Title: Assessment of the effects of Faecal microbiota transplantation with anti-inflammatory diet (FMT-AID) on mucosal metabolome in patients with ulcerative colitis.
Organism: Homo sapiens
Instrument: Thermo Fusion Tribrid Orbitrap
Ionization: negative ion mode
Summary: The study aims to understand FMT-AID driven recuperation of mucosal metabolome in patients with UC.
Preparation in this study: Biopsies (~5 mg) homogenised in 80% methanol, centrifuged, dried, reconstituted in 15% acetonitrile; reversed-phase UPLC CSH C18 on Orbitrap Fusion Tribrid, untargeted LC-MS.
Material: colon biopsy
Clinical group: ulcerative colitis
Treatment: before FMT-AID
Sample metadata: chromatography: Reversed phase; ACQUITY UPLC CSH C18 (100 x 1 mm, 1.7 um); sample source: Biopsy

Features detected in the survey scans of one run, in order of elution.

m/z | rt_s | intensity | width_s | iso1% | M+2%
100.9258 | 619 | 9.3e3 | 48 | - | -
529.2808 | 621 | 1.0e5 | 7 | - | -
353.2006 | 621 | 5.9e4 | 85 | 19 | 17
291.1601 | 621 | 5.1e4 | 12 | - | -
309.1534 | 621 | 2.2e4 | 76 | - | -
187.9418 | 621 | 1.7e4 | 44 | - | -
178.9773 | 621 | 1.1e4 | 44 | - | -
226.9661 | 621 | 1.1e4 | 23 | - | -
459.2151 | 621 | 9.3e3 | 9 | - | -
164.9272 | 621 | 8.8e3 | 21 | - | -
173.5396 | 623 | 4.2e4 | 11 | - | -
173.9261 | 623 | 3.5e4 | 28 | - | -
465.3223 | 623 | 3.5e4 | 12 | - | -
171.1026 | 623 | 2.1e4 | 48 | - | -
90.9947 | 623 | 2.0e4 | 30 | - | -
175.0782 | 623 | 1.3e4 | 231 | - | -
304.9143 | 623 | 1.2e4 | 27 | - | -
232.9319 | 623 | 1.1e4 | 130 | - | -
271.1916 | 623 | 1.0e4 | 7 | - | -
138.0195 | 623 | 9.6e3 | 32 | - | -
148.9389 | 623 | 9.5e3 | 21 | - | -
125.0355 | 623 | 9.4e3 | 16 | - | -
159.9468 | 623 | 9.2e3 | 9 | - | -
498.3546 | 625 | 1.3e5 | 7 | 27 | -
435.2752 | 625 | 1.2e5 | 7 | - | -
363.2153 | 625 | 1.1e5 | 7 | - | -
506.3480 | 625 | 4.1e4 | 11 | - | -
331.2047 | 625 | 3.4e4 | 14 | - | -
408.3118 | 625 | 2.7e4 | 9 | - | -
341.2335 | 625 | 2.0e4 | 12 | - | -
305.1891 | 625 | 1.9e4 | 7 | - | -
182.0458 | 625 | 1.3e4 | 137 | - | -
167.0349 | 625 | 9.6e3 | 23 | - | -
72.9929 | 625 | 8.8e3 | 9 | - | -
376.1557 | 627 | 6.1e4 | 9 | - | -
267.1967 | 627 | 6.1e4 | 18 | - | -
536.2995 | 627 | 3.9e4 | 12 | - | -
339.2150 | 627 | 3.1e4 | 11 | - | -
301.2174 | 628 | 8.0e4 | 9 | - | -
483.3192 | 628 | 4.2e4 | 7 | - | -
525.3029 | 628 | 3.7e4 | 48 | - | -
357.2015 | 628 | 1.9e4 | 7 | - | -
307.2050 | 628 | 1.4e4 | 7 | - | -
355.2048 | 630 | 6.4e4 | 7 | - | -
363.2544 | 630 | 3.2e4 | 9 | - | -
375.2388 | 630 | 2.7e4 | 12 | - | -
378.2418 | 630 | 2.4e4 | 16 | - | -
255.1968 | 630 | 1.3e4 | 9 | - | -
800.5459 | 630 | 1.1e4 | 12 | - | -
243.1967 | 632 | 1.3e5 | 7 | - | -
743.4131 | 632 | 8.5e4 | 7 | 39 | -
311.2229 | 632 | 7.5e4 | 9 | - | -
448.2472 | 632 | 1.8e4 | 11 | - | -
325.1957 | 632 | 1.7e4 | 30 | - | -
479.3380 | 632 | 1.2e4 | 23 | - | -
546.2818 | 632 | 1.0e4 | 12 | - | -
300.1524 | 632 | 1.0e4 | 25 | - | -
100.9352 | 632 | 9.9e3 | 11 | - | -
433.2362 | 632 | 9.4e3 | 9 | - | -
885.5514 | 632 | 8.9e3 | 16 | - | -
101.9413 | 632 | 8.5e3 | 20 | - | -
358.1450 | 634 | 3.2e4 | 7 | - | -
315.1967 | 634 | 3.0e4 | 9 | - | -
447.2519 | 634 | 2.1e4 | 110 | - | -
299.2229 | 634 | 2.0e4 | 18 | - | -
321.2111 | 634 | 8.1e3 | 18 | - | -
365.2310 | 635 | 6.4e4 | 5 | - | -
283.2281 | 635 | 3.6e4 | 9 | - | -
586.3155 | 635 | 3.4e4 | 9 | - | -
419.3015 | 635 | 2.1e4 | 7 | - | -
653.3448 | 635 | 1.7e4 | 12 | - | -
409.2725 | 635 | 8.7e3 | 12 | - | -
562.3152 | 637 | 8.8e4 | 11 | 29 | -
572.3231 | 637 | 7.1e4 | 16 | 34 | -
336.1099 | 637 | 5.0e4 | 14 | - | -
305.1760 | 637 | 4.9e4 | 16 | - | -
355.3218 | 637 | 1.6e4 | 12 | - | -
329.2699 | 637 | 1.1e4 | 7 | - | -
783.5789 | 639 | 8.8e4 | 7 | - | -
427.2621 | 639 | 7.3e4 | 7 | - | -
360.1608 | 639 | 5.6e4 | 7 | - | -
668.4568 | 639 | 4.8e4 | 25 | - | -
599.5009 | 639 | 2.8e4 | 25 | 39 | -
429.2592 | 639 | 2.5e4 | 7 | - | -
521.2435 | 639 | 2.4e4 | 7 | - | -
527.2604 | 639 | 2.2e4 | 7 | - | -
771.5192 | 639 | 1.0e4 | 32 | - | -
375.1849 | 639 | 7.9e3 | 16 | - | -
606.3028 | 641 | 3.7e4 | 9 | - | -
503.2652 | 641 | 1.7e4 | 30 | - | -
179.0713 | 641 | 1.0e4 | 12 | - | -
481.3536 | 643 | 1.1e5 | 18 | 29 | -
518.2501 | 643 | 2.9e4 | 12 | - | -
311.1809 | 643 | 2.0e4 | 12 | - | -
610.3003 | 643 | 1.8e4 | 16 | - | -
325.2382 | 643 | 1.2e4 | 9 | - | -
459.2154 | 643 | 1.1e4 | 20 | - | -
333.2682 | 643 | 7.9e3 | 11 | - | -
275.1688 | 644 | 1.1e5 | 137 | - | -
293.2124 | 644 | 4.4e4 | 7 | - | -
